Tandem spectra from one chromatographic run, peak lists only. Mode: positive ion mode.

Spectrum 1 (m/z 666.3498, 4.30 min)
<peaks>
326.208: 100%;
279.173: 54%;
245.105: 50%;
244.134: 45%;
180.102: 36%;
229.159: 31%;
245.150: 31%;
162.090: 27%;
344.181: 27%;
377.142: 26%;
278.165: 25%;
91.058: 24%;
296.157: 24%;
280.110: 24%;
250.119: 23%;
391.129: 23%;
137.073: 22%;
414.663: 22%;
408.148: 21%;
428.291: 21%;
337.223: 20%;
211.138: 20%;
266.118: 20%;
343.179: 20%;
403.204: 20%;
404.210: 20%;
246.099: 20%;
194.028: 19%;
219.122: 19%;
231.115: 18%;
530.280: 18%;
110.070: 18%;
179.153: 18%;
440.248: 18%;
159.095: 18%;
347.156: 18%
</peaks>

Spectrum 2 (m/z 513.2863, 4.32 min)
<peaks>
245.115: 100%;
253.124: 30%;
217.132: 18%;
393.184: 18%;
101.057: 18%;
183.147: 13%;
261.116: 13%;
433.254: 13%;
337.068: 12%;
120.079: 12%;
207.123: 12%;
174.132: 12%;
256.121: 12%;
258.087: 12%;
218.068: 11%;
275.111: 11%;
169.138: 11%;
250.127: 11%;
441.191: 11%;
443.202: 11%;
172.148: 11%;
300.138: 11%;
466.174: 11%;
321.144: 10%;
235.102: 10%;
259.095: 10%;
358.215: 10%;
229.158: 10%;
446.150: 10%;
244.118: 10%;
342.200: 9%;
116.072: 9%;
184.077: 9%;
270.112: 9%;
389.224: 9%;
427.271: 9%
</peaks>

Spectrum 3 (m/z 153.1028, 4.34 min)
<peaks>
153.101: 100%;
123.090: 41%
</peaks>

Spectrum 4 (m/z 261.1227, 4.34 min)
<peaks>
261.120: 100%;
161.085: 25%;
120.084: 14%;
220.121: 14%;
189.077: 12%
</peaks>

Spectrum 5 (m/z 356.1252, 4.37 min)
<peaks>
252.113: 100%;
308.137: 49%;
308.108: 35%;
332.088: 33%;
249.180: 31%;
264.100: 28%;
179.115: 27%;
193.103: 27%;
227.162: 27%;
185.071: 24%;
310.187: 24%;
339.065: 24%;
280.150: 22%;
283.050: 22%;
253.122: 21%;
282.145: 20%;
270.152: 20%;
310.051: 20%;
217.099: 18%;
337.186: 17%;
104.056: 17%;
265.039: 17%;
273.140: 17%;
310.130: 16%;
250.162: 15%;
213.106: 14%;
354.155: 14%;
338.109: 12%;
310.380: 11%;
225.090: 11%;
309.144: 9%
</peaks>

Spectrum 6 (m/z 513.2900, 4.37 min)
<peaks>
245.111: 100%;
229.158: 84%;
199.144: 71%;
171.151: 58%;
244.129: 29%;
257.135: 23%;
229.110: 21%;
227.098: 20%;
217.066: 20%;
374.077: 20%;
435.194: 20%;
471.228: 20%;
264.140: 19%;
181.093: 19%;
309.187: 19%;
200.148: 19%;
437.252: 19%;
177.099: 18%;
147.082: 18%;
246.037: 18%;
301.130: 18%;
342.170: 17%;
357.114: 17%;
171.111: 17%;
367.153: 17%;
230.151: 17%;
391.213: 17%;
209.122: 16%;
324.167: 16%;
465.271: 16%;
500.218: 16%;
246.113: 15%;
270.080: 15%;
174.089: 15%;
237.152: 15%;
250.046: 15%
</peaks>

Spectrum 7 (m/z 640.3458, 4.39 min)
<peaks>
229.157: 100%;
315.149: 70%;
183.153: 64%;
245.114: 56%;
244.140: 53%;
545.263: 49%;
215.137: 48%;
365.222: 39%;
640.342: 39%;
525.279: 37%;
301.124: 34%;
326.215: 34%;
136.073: 31%;
323.212: 30%;
262.135: 29%;
301.080: 28%;
527.082: 27%;
267.175: 27%;
638.273: 27%;
254.121: 25%;
414.167: 24%;
167.074: 24%;
184.083: 24%;
342.163: 23%;
116.056: 22%;
287.149: 22%;
130.052: 22%;
263.103: 22%;
435.199: 22%;
102.059: 22%;
175.067: 22%;
174.056: 21%;
359.220: 21%;
626.324: 21%;
200.073: 20%;
205.098: 20%
</peaks>

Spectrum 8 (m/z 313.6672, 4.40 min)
<peaks>
116.072: 100%;
273.140: 75%;
301.133: 30%;
295.235: 23%;
169.136: 20%;
188.039: 18%;
241.205: 18%;
131.042: 16%;
211.132: 16%;
156.080: 14%;
205.064: 14%;
231.088: 14%;
274.107: 14%;
274.128: 13%;
286.049: 13%;
291.010: 12%;
296.228: 12%;
273.092: 12%;
245.129: 10%;
230.149: 9%;
302.125: 9%;
255.204: 9%;
194.080: 8%
</peaks>

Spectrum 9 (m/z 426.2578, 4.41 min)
<peaks>
215.140: 100%;
426.261: 50%;
309.178: 34%;
202.064: 15%;
402.222: 15%;
156.129: 13%;
381.142: 12%;
308.197: 11%;
169.130: 11%;
244.125: 11%;
277.137: 10%;
249.172: 10%;
216.093: 10%;
217.145: 10%;
318.154: 10%;
422.159: 10%;
306.204: 9%;
216.148: 9%;
413.188: 8%;
299.185: 8%;
363.158: 8%;
183.151: 8%;
293.142: 8%;
215.113: 8%;
310.173: 8%;
424.169: 7%;
279.272: 7%;
139.119: 7%;
229.139: 7%;
282.181: 7%;
184.130: 6%;
267.106: 6%;
281.187: 6%;
304.069: 6%;
307.161: 6%;
397.219: 5%
</peaks>

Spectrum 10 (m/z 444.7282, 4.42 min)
<peaks>
234.109: 100%;
245.132: 48%;
229.148: 46%;
286.177: 34%;
235.148: 33%;
263.147: 24%;
359.157: 22%;
383.230: 22%;
136.074: 21%;
231.160: 21%;
191.108: 19%;
87.051: 19%;
233.152: 18%;
313.181: 18%;
148.067: 18%;
295.213: 18%;
360.150: 18%;
328.105: 17%;
297.150: 17%;
314.695: 17%;
365.227: 17%;
338.203: 16%;
151.053: 15%;
268.099: 15%;
135.093: 15%;
359.122: 15%;
397.155: 14%;
425.213: 13%;
214.185: 13%;
369.221: 13%;
235.065: 13%;
116.073: 12%;
169.138: 12%;
130.057: 12%;
409.237: 12%;
442.198: 12%
</peaks>

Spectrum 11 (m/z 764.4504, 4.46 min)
<peaks>
244.129: 100%;
440.241: 48%;
244.091: 19%;
197.126: 19%;
521.336: 14%;
464.122: 12%;
397.212: 12%;
101.067: 11%;
493.279: 11%;
283.148: 11%;
307.162: 11%;
507.265: 11%;
656.279: 11%;
212.101: 10%;
529.191: 10%;
644.339: 10%;
231.123: 10%;
235.073: 10%;
521.372: 10%;
301.071: 10%;
424.468: 10%;
643.347: 10%;
262.120: 10%;
284.125: 10%;
569.229: 10%;
211.143: 9%;
344.169: 9%;
519.272: 9%;
538.366: 9%;
689.294: 9%;
231.168: 9%;
319.139: 9%;
329.098: 9%;
543.306: 9%;
583.324: 9%;
585.306: 9%
</peaks>

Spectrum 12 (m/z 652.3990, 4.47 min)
<peaks>
244.130: 100%;
229.152: 79%;
226.127: 52%;
326.207: 33%;
211.136: 33%;
326.179: 30%;
230.110: 27%;
327.161: 27%;
440.206: 27%;
169.136: 26%;
179.129: 24%;
183.154: 24%;
231.093: 24%;
245.136: 24%;
285.222: 22%;
496.131: 21%;
259.154: 21%;
427.277: 20%;
189.068: 19%;
327.199: 19%;
486.975: 19%;
424.982: 19%;
302.111: 18%;
389.195: 18%;
86.094: 18%;
130.089: 18%;
244.102: 18%;
158.085: 17%;
286.952: 17%;
291.119: 17%;
588.258: 17%;
318.180: 16%;
320.199: 16%;
321.125: 16%;
412.010: 16%;
437.106: 16%
</peaks>

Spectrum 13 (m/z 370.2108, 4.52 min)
<peaks>
273.138: 100%;
229.160: 90%;
206.062: 59%;
301.131: 51%;
178.064: 22%;
274.133: 20%;
211.141: 19%;
146.090: 18%;
230.153: 16%;
328.147: 16%;
138.068: 14%;
116.066: 14%;
233.133: 14%;
274.107: 14%;
301.100: 13%;
211.083: 12%;
182.119: 12%;
132.100: 12%;
205.071: 12%;
302.133: 11%;
183.156: 11%;
194.116: 10%;
212.143: 10%;
349.213: 10%;
160.034: 10%;
349.108: 10%;
207.018: 10%;
162.067: 9%;
336.161: 9%;
169.141: 9%;
273.089: 9%;
133.056: 9%;
229.062: 9%;
302.102: 8%;
287.919: 8%;
229.101: 7%
</peaks>

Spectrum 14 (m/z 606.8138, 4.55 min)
<peaks>
230.114: 100%;
231.120: 20%;
337.218: 19%;
365.222: 17%;
375.191: 14%;
366.229: 11%;
136.077: 10%;
399.200: 10%;
472.230: 9%;
594.339: 9%;
264.142: 9%;
326.218: 8%;
245.132: 8%;
215.139: 8%;
252.140: 7%;
468.272: 7%;
240.159: 7%;
473.242: 7%;
224.141: 7%;
343.158: 6%;
183.155: 6%;
386.173: 6%;
136.061: 6%;
251.155: 6%;
604.303: 6%;
180.076: 6%;
440.257: 6%;
232.128: 6%;
269.160: 6%;
396.160: 6%;
411.261: 6%;
142.059: 5%;
344.183: 5%;
594.301: 5%;
304.151: 5%;
231.093: 5%
</peaks>

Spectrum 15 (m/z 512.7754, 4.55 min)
<peaks>
245.115: 100%;
116.068: 23%;
171.153: 16%;
426.224: 16%;
206.113: 16%;
121.088: 15%;
229.146: 14%;
296.178: 14%;
396.193: 13%;
437.046: 13%;
344.689: 12%;
383.190: 12%;
295.158: 12%;
417.225: 12%;
255.140: 11%;
356.173: 11%;
131.117: 11%;
242.161: 11%;
253.088: 11%;
170.121: 11%;
248.091: 11%;
213.124: 10%;
227.146: 10%;
284.752: 10%;
475.012: 10%;
245.067: 10%;
318.066: 10%;
336.999: 9%;
237.122: 9%;
286.077: 9%;
294.163: 9%;
342.176: 9%;
241.125: 9%;
449.172: 9%;
203.025: 9%;
259.132: 9%
</peaks>

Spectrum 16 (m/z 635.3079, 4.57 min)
<peaks>
520.243: 100%;
357.181: 78%;
376.183: 26%;
358.186: 21%;
357.132: 19%;
314.167: 19%;
412.111: 15%;
294.109: 14%;
147.080: 14%;
223.183: 14%;
601.262: 14%;
104.053: 14%;
136.069: 14%;
341.160: 14%;
233.134: 13%;
244.145: 13%;
260.114: 13%;
492.274: 13%;
416.209: 13%;
216.144: 12%;
322.101: 12%;
631.344: 12%;
115.086: 12%;
247.205: 12%;
250.119: 12%;
336.989: 12%;
117.068: 12%;
337.217: 12%;
319.752: 11%;
127.038: 11%;
344.184: 11%;
255.119: 11%;
136.044: 11%;
180.132: 11%;
269.133: 11%;
474.250: 11%
</peaks>

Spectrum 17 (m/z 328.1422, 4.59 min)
<peaks>
244.130: 100%;
213.167: 70%;
326.202: 58%;
298.127: 54%;
185.165: 53%;
215.113: 53%;
197.130: 38%;
245.132: 32%;
169.135: 28%;
217.104: 25%;
226.119: 25%;
148.066: 24%;
268.118: 24%;
202.104: 24%;
285.277: 24%;
128.097: 23%;
243.092: 23%;
298.066: 23%;
160.073: 22%;
247.111: 22%;
310.041: 22%;
252.141: 21%;
295.217: 20%;
326.036: 20%;
203.095: 19%;
268.260: 18%;
307.155: 18%;
312.951: 17%;
245.096: 17%;
310.095: 16%;
298.167: 16%
</peaks>

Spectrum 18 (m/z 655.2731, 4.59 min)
<peaks>
655.271: 100%;
596.257: 25%;
244.124: 22%;
537.243: 18%;
652.427: 15%;
492.242: 15%;
497.258: 13%;
229.157: 12%;
245.106: 10%;
199.113: 10%;
653.409: 10%;
321.160: 9%;
440.262: 9%;
288.148: 9%;
645.349: 9%;
563.446: 9%;
301.159: 9%;
197.134: 8%;
116.072: 8%;
523.219: 8%;
436.268: 8%;
117.063: 8%;
610.356: 8%;
242.150: 8%;
183.154: 7%;
245.137: 7%;
342.154: 7%;
583.297: 7%;
652.386: 7%;
192.137: 7%;
204.056: 7%;
425.188: 7%;
479.249: 7%;
607.281: 7%;
442.241: 7%;
510.255: 7%
</peaks>

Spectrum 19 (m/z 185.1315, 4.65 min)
<peaks>
185.129: 100%;
112.112: 15%;
167.139: 7%
</peaks>

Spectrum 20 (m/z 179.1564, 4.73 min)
<peaks>
179.154: 100%;
123.093: 31%
</peaks>

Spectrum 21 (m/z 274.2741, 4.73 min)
<peaks>
163.113: 100%;
233.117: 79%;
239.150: 52%
</peaks>

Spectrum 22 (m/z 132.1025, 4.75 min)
<peaks>
132.104: 100%;
86.095: 37%;
103.053: 16%
</peaks>

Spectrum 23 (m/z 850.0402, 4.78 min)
<peaks>
808.007: 100%;
850.035: 45%;
675.968: 11%;
451.945: 10%;
809.009: 10%;
808.972: 10%;
676.014: 9%;
523.936: 9%;
698.013: 9%;
286.175: 9%;
439.251: 8%;
730.294: 8%;
155.981: 8%;
465.137: 8%;
517.020: 8%;
318.915: 7%;
175.978: 7%;
226.117: 7%;
319.928: 7%;
348.965: 7%;
368.169: 7%;
361.139: 7%;
594.281: 7%;
297.929: 7%;
474.962: 7%;
245.131: 6%;
563.957: 6%;
675.349: 6%;
388.146: 6%;
609.343: 6%;
258.967: 6%;
543.952: 6%;
733.393: 6%;
344.181: 6%;
322.076: 6%;
420.976: 6%
</peaks>

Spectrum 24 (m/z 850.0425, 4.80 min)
<peaks>
808.000: 100%;
850.052: 32%;
809.011: 25%;
675.992: 13%;
474.198: 12%;
563.966: 12%;
197.129: 10%;
807.880: 10%;
431.953: 10%;
319.936: 10%;
299.934: 9%;
299.912: 9%;
523.982: 9%;
175.986: 8%;
359.947: 8%;
628.966: 8%;
700.409: 8%;
247.929: 8%;
340.165: 8%;
678.949: 8%;
127.912: 7%;
262.150: 7%;
284.104: 7%;
519.260: 7%;
732.329: 7%;
285.125: 7%;
297.090: 7%;
437.228: 7%;
236.955: 7%;
237.131: 7%;
311.166: 7%;
356.128: 7%;
807.811: 7%;
291.935: 7%;
480.840: 7%;
544.951: 7%
</peaks>

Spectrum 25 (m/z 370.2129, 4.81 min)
<peaks>
229.153: 100%;
273.138: 42%;
230.160: 28%;
347.041: 27%;
230.137: 27%;
147.097: 26%;
323.075: 25%;
231.081: 23%;
183.147: 22%;
323.044: 21%;
147.064: 20%;
351.218: 19%;
206.054: 19%;
351.054: 18%;
188.040: 17%;
350.091: 17%;
301.121: 17%;
302.116: 17%;
319.226: 15%;
188.014: 15%;
160.091: 14%;
302.148: 14%;
323.237: 14%;
245.071: 14%;
285.125: 14%;
301.062: 14%;
257.095: 10%;
301.340: 8%
</peaks>

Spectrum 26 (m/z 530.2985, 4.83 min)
<peaks>
229.156: 100%;
530.300: 27%;
471.136: 25%;
309.178: 24%;
424.287: 23%;
282.855: 21%;
284.177: 19%;
528.366: 18%;
116.069: 17%;
237.145: 17%;
302.152: 17%;
423.222: 17%;
501.219: 17%;
230.164: 16%;
208.113: 16%;
387.230: 15%;
448.972: 15%;
397.255: 14%;
257.147: 14%;
218.127: 13%;
258.162: 13%;
302.078: 13%;
327.227: 13%;
467.244: 12%;
346.129: 11%;
280.113: 11%;
400.158: 11%;
297.083: 10%;
391.161: 10%;
512.251: 9%;
215.138: 9%;
230.137: 9%;
201.115: 8%;
527.242: 5%;
314.143: 4%
</peaks>

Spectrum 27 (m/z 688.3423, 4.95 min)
<peaks>
335.152: 100%;
326.209: 93%;
183.152: 66%;
211.148: 63%;
573.288: 53%;
268.073: 31%;
250.064: 26%;
363.145: 26%;
688.337: 25%;
460.195: 23%;
364.151: 23%;
574.264: 22%;
229.161: 19%;
363.104: 15%;
188.142: 14%;
490.041: 14%;
136.074: 13%;
668.371: 13%;
235.160: 11%;
472.213: 11%;
585.255: 11%;
327.200: 11%;
428.222: 11%;
227.079: 11%;
226.106: 10%;
643.307: 10%;
432.210: 9%;
440.057: 9%;
683.443: 9%;
185.090: 9%;
215.154: 9%;
336.159: 9%;
359.115: 9%;
363.048: 9%;
184.143: 8%;
368.267: 8%
</peaks>

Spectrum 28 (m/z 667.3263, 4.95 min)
<peaks>
292.118: 100%;
293.109: 35%;
360.191: 23%;
284.088: 19%;
264.112: 17%;
101.071: 15%;
568.224: 15%;
134.053: 14%;
388.243: 14%;
460.185: 14%;
413.977: 14%;
637.899: 13%;
229.153: 12%;
237.002: 12%;
293.086: 12%;
102.053: 11%;
326.210: 11%;
271.119: 11%;
230.123: 10%;
227.103: 10%;
245.005: 9%;
244.133: 9%;
296.096: 9%;
314.181: 9%;
533.205: 8%;
646.031: 8%;
608.276: 7%;
273.154: 7%;
354.161: 7%;
582.992: 7%;
343.197: 7%;
438.162: 6%;
259.096: 4%;
361.705: 4%;
259.128: 3%;
504.711: 2%
</peaks>

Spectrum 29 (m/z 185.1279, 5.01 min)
<peaks>
185.129: 100%;
184.150: 18%;
185.159: 14%;
185.082: 13%
</peaks>

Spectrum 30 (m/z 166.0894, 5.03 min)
<peaks>
120.079: 100%;
166.093: 76%;
162.006: 27%;
143.992: 22%;
148.979: 17%
</peaks>

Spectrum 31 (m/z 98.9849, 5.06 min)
<peaks>
98.985: 100%;
99.094: 17%;
99.191: 6%;
99.051: 4%
</peaks>

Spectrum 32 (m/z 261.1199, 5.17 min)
<peaks>
261.118: 100%;
243.195: 33%;
219.114: 31%;
203.072: 15%;
98.060: 14%;
243.172: 12%;
91.053: 12%;
245.074: 10%;
216.149: 9%;
220.011: 7%;
229.007: 5%
</peaks>

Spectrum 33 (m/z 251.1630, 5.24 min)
<peaks>
217.199: 100%;
206.141: 16%
</peaks>

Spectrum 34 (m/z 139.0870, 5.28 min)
<peaks>
139.088: 100%;
121.081: 10%;
84.051: 7%;
80.950: 6%;
109.079: 3%;
116.997: 2%
</peaks>

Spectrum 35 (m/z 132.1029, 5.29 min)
<peaks>
132.104: 100%;
86.097: 34%;
86.082: 22%
</peaks>

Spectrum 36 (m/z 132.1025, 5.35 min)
<peaks>
132.104: 100%;
86.096: 30%
</peaks>

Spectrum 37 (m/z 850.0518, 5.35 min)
<peaks>
807.999: 100%;
850.053: 44%;
809.007: 16%;
248.913: 9%;
228.931: 8%;
563.963: 8%;
503.955: 8%;
574.036: 7%;
583.976: 6%;
271.960: 6%;
807.541: 6%;
439.369: 6%;
228.881: 6%;
675.969: 6%;
270.942: 5%;
379.021: 5%;
431.947: 5%;
543.966: 5%;
655.972: 5%;
658.232: 5%;
381.038: 4%;
765.072: 4%;
693.741: 4%;
441.109: 4%;
359.904: 4%;
655.910: 4%;
471.961: 4%;
693.988: 4%;
320.174: 4%;
339.948: 4%;
564.939: 4%;
600.225: 4%;
807.855: 4%;
809.939: 4%;
319.892: 4%;
451.914: 4%
</peaks>

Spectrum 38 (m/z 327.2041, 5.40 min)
<peaks>
327.205: 100%;
163.117: 25%;
201.120: 25%;
261.031: 25%;
165.102: 20%;
213.160: 20%;
265.179: 20%;
292.003: 19%;
303.153: 19%;
270.282: 18%;
247.046: 17%;
285.278: 17%;
321.091: 16%;
319.819: 15%;
285.266: 11%
</peaks>

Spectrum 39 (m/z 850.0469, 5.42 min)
<peaks>
808.003: 100%;
850.051: 56%;
809.010: 28%;
807.936: 21%;
248.915: 19%;
675.964: 15%;
519.067: 10%;
590.086: 9%;
175.992: 9%;
451.943: 8%;
543.960: 8%;
298.875: 8%;
245.943: 8%;
275.919: 8%;
299.929: 7%;
655.952: 7%;
484.491: 7%;
509.927: 7%;
230.940: 7%;
594.042: 7%;
653.300: 7%;
799.123: 7%;
319.935: 7%;
227.932: 6%;
781.377: 6%;
530.166: 6%;
564.948: 6%;
422.293: 6%;
793.079: 6%;
361.232: 6%;
610.372: 6%;
689.031: 6%;
783.618: 5%;
608.109: 5%;
564.265: 5%;
766.952: 5%
</peaks>

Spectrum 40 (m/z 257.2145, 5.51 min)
<peaks>
257.218: 100%;
121.102: 27%;
103.081: 26%;
183.144: 17%;
246.141: 17%;
192.135: 15%;
197.129: 14%;
212.100: 13%
</peaks>

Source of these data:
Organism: Staphylococcus warneri
Acquired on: maXis
This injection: extract: methanol; medium: Tryptic Soy Broth; setting: healthy human skin isolate; material: bacterial culture supernatant extract
Title: Staphylococcus healthy skin isolates
Repository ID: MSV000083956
